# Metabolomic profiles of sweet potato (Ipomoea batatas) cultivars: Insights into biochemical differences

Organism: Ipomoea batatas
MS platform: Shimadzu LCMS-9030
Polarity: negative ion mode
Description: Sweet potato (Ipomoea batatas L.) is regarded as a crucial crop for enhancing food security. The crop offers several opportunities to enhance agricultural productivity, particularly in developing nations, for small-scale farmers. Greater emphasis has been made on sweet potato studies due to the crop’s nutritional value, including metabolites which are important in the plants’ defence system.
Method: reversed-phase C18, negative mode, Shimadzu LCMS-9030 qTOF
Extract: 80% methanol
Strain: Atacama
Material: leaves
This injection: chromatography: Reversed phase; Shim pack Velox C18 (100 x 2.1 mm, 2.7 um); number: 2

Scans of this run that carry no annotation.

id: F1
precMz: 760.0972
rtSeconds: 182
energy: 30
mz_values: [362.0114,405.9990,407.0050,408.0155,521.4206,553.0660,598.0654,760.0941]
intensity_values: [26,23,100,61,7,21,58,83]

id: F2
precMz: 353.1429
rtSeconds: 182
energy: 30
mz_values: [111.0446,127.0399,134.0371,135.0447,161.0241,173.0452,179.0350,191.0560]
intensity_values: [2,4,2,26,2,15,8,100]

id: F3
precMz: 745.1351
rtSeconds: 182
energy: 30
mz_values: [173.0452,375.0720,391.0433,745.1407]
intensity_values: [14,10,100,10]

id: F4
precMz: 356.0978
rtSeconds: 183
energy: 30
mz_values: [145.9155,173.0437,192.0594,193.0614,194.0646]
intensity_values: [18,34,100,79,35]

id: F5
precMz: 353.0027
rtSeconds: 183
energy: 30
mz_values: [111.0446,127.0394,134.0372,135.0448,161.0242,173.0452,179.0348,191.0559]
intensity_values: [2,4,2,27,3,15,9,100]

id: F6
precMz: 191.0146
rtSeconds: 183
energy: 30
mz_values: [109.0295,111.0456,127.0390]
intensity_values: [100,76,55]

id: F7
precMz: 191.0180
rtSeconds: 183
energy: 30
mz_values: [191.0563]
intensity_values: [100]

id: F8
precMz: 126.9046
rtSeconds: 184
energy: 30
mz_values: [126.9056]
intensity_values: [100]

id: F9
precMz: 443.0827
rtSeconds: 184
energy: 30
mz_values: [173.0477,179.0347,191.0557]
intensity_values: [46,45,100]

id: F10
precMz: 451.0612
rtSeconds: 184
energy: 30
mz_values: [135.0449,137.0252,173.0457,191.0553]
intensity_values: [9,5,6,100]

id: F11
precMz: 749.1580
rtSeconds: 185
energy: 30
mz_values: [375.0704]
intensity_values: [100]

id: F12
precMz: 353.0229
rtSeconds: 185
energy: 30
mz_values: [111.0445,127.0394,134.0370,135.0447,161.0241,173.0453,179.0349,191.0559]
intensity_values: [3,3,2,26,3,14,8,100]

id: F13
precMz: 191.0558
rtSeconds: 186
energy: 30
mz_values: [108.0213]
intensity_values: [100]

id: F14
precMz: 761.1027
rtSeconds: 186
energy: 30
mz_values: [407.0085,408.0107,599.0551,761.1013]
intensity_values: [100,16,13,32]

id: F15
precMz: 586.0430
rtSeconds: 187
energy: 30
mz_values: [250.9650,291.9674,292.9762,378.0046,393.9779,395.9942,411.9875,413.0000,424.0109,454.0070,558.3249]
intensity_values: [24,90,19,42,28,18,28,19,100,37,8]

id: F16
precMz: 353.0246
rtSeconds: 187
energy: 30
mz_values: [111.0447,127.0400,135.0448,161.0240,173.0453,179.0347,191.0560]
intensity_values: [2,4,25,3,14,8,100]

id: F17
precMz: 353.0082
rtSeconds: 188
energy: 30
mz_values: [111.0448,127.0397,135.0448,161.0241,173.0452,179.0349,191.0559]
intensity_values: [2,4,25,3,14,8,100]

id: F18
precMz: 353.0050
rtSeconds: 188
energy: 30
mz_values: [111.0448,127.0395,135.0447,161.0241,173.0453,179.0346,191.0559]
intensity_values: [2,4,27,3,16,8,100]

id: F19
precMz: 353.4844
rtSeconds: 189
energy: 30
mz_values: [109.0302,111.0447,127.0397,135.0448,161.0244,173.0457,179.0346,191.0561,192.0608]
intensity_values: [2,3,4,29,3,16,8,100,4]

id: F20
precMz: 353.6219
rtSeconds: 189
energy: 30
mz_values: [111.0449,127.0395,128.0439,134.0358,135.0452,136.0482,161.0233,173.0448,174.0485,179.0354,180.0378,191.0560,192.0592]
intensity_values: [2,3,3,2,25,21,2,14,10,6,7,100,84]

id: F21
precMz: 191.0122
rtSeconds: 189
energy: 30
mz_values: [108.0212,109.0296,111.0471,127.0389]
intensity_values: [97,100,44,80]

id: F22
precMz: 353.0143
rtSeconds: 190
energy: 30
mz_values: [111.0447,127.0395,134.0370,135.0448,161.0242,173.0453,179.0346,191.0560]
intensity_values: [3,4,2,28,2,15,8,100]

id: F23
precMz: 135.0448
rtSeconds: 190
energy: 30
mz_values: [134.0374]
intensity_values: [100]

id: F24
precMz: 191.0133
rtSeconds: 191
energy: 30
mz_values: [108.0206,109.0279]
intensity_values: [57,100]

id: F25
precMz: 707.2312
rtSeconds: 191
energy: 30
mz_values: [135.0447,173.0452,179.0349,191.0559,353.0883]
intensity_values: [5,49,33,100,70]

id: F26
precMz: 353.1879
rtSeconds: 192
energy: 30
mz_values: [111.0448,127.0400,135.0447,161.0242,173.0452,179.0346,191.0560]
intensity_values: [2,4,30,4,16,9,100]

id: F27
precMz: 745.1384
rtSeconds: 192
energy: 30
mz_values: [173.0447,179.0396,191.0589,353.0884,391.0439,391.4484]
intensity_values: [5,4,9,6,100,4]

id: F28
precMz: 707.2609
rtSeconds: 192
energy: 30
mz_values: [135.0447,173.0452,179.0346,191.0559,353.0882]
intensity_values: [5,51,34,100,73]

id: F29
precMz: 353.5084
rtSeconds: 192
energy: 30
mz_values: [109.0299,127.0393,133.0292,134.0357,135.0445,136.0477,161.0236,173.0456,174.0476,179.0347,180.0380,191.0558,192.0591]
intensity_values: [2,6,3,3,31,8,3,15,3,6,2,100,14]

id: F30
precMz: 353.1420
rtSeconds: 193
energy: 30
mz_values: [111.0447,127.0396,134.0370,135.0448,161.0240,173.0453,179.0347,191.0560]
intensity_values: [3,4,2,32,3,17,10,100]

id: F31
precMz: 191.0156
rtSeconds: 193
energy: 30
mz_values: [108.0212,109.0286,127.0388]
intensity_values: [62,100,97]

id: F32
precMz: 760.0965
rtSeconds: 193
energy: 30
mz_values: [362.0114,364.0276,406.0002,407.0083,407.3360,408.0143,524.0416,553.0654,598.0638,714.0894,760.0941]
intensity_values: [11,8,16,95,7,44,11,30,100,9,61]

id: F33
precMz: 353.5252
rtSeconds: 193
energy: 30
mz_values: [111.0447,127.0398,134.0372,135.0447,136.0476,137.0235,161.0241,162.0276,173.0457,174.0489,179.0360,191.0563,192.0599]
intensity_values: [4,3,3,31,4,2,3,2,24,4,6,100,19]

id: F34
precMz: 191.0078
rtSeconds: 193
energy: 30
mz_values: [108.0223,109.0286,127.0384]
intensity_values: [100,80,91]

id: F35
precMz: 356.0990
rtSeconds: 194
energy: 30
mz_values: [135.0430,191.0555,192.0596,193.0604,194.0626]
intensity_values: [60,90,80,100,93]

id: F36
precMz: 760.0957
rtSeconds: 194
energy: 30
mz_values: [275.9706,346.0184,353.0848,362.0121,364.0278,406.0001,407.0066,408.0139,425.0185,553.0665,598.0643,714.0928,760.0980]
intensity_values: [9,14,11,20,10,28,93,51,13,30,100,15,65]

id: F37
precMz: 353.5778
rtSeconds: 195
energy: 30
mz_values: [111.0451,127.0400,128.0427,134.0348,135.0443,136.0484,137.0246,155.0342,161.0240,162.0276,173.0453,174.0483,179.0345,180.0379,191.0560,192.0597]
intensity_values: [5,7,3,2,32,24,3,3,3,3,16,12,10,7,100,68]

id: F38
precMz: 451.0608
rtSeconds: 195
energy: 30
mz_values: [135.0456,173.0438,179.0330,191.0558]
intensity_values: [7,11,3,100]

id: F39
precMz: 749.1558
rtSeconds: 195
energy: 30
mz_values: [173.0453,375.0701,656.3413]
intensity_values: [7,100,3]

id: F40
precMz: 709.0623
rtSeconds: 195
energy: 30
mz_values: [135.0448,173.0450,174.0482,175.0509,179.0349,180.0384,181.0405,191.0560,192.0593,193.0611,353.0881,354.0912,355.0936]
intensity_values: [5,61,19,13,35,15,8,100,38,25,43,43,49]

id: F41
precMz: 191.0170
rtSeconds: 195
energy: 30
mz_values: [109.0280]
intensity_values: [100]

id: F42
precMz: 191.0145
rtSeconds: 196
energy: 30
mz_values: [108.0192,109.0298,127.0407]
intensity_values: [75,100,79]

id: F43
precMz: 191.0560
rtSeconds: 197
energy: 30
mz_values: [108.0220,109.0278,127.0393,191.0579]
intensity_values: [60,100,84,79]

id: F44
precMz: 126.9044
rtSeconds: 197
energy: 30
mz_values: [126.9040]
intensity_values: [100]

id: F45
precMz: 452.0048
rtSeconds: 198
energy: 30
mz_values: [191.0550,233.9612,234.9708,407.0139]
intensity_values: [100,35,63,47]

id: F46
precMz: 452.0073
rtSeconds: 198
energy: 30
mz_values: [191.0556,192.0595,234.9691,276.3007,363.0210]
intensity_values: [100,42,37,27,81]

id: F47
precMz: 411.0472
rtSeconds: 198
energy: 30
mz_values: [179.0335,191.0564,201.0167,375.0675]
intensity_values: [95,67,83,100]

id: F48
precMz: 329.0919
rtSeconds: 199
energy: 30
mz_values: [150.9709,329.0896]
intensity_values: [39,100]

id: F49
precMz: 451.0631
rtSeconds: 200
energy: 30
mz_values: [173.0454,179.0349,191.0554]
intensity_values: [19,11,100]

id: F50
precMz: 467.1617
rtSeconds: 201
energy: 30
mz_values: [375.0605,387.1684,409.1155,467.1619]
intensity_values: [8,13,16,100]

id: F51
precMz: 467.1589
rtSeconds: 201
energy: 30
mz_values: [241.0018,387.1700,409.1171,467.1599]
intensity_values: [10,11,13,100]

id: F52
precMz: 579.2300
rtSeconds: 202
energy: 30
mz_values: [221.1177]
intensity_values: [100]

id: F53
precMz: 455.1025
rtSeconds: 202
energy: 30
mz_values: [286.7730,455.1061]
intensity_values: [14,100]

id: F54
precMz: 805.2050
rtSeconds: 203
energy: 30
mz_values: [165.0187,179.0560,263.0797,301.0349,463.0942]
intensity_values: [100,94,95,51,39]

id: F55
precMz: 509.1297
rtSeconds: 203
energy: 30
mz_values: [173.0458]
intensity_values: [100]

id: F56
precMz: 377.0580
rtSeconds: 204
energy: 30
mz_values: [135.0442,179.0354]
intensity_values: [100,49]

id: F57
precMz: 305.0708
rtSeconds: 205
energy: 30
mz_values: [225.1148]
intensity_values: [100]

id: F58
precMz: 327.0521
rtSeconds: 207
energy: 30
mz_values: [118.9413,245.0508,267.0314]
intensity_values: [100,18,94]

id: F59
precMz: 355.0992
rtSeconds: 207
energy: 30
mz_values: [135.0452,160.0155,175.0404,191.0571,192.0606,193.0603]
intensity_values: [32,100,63,43,48,42]

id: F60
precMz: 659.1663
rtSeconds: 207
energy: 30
mz_values: [225.1128,305.0703]
intensity_values: [5,100]
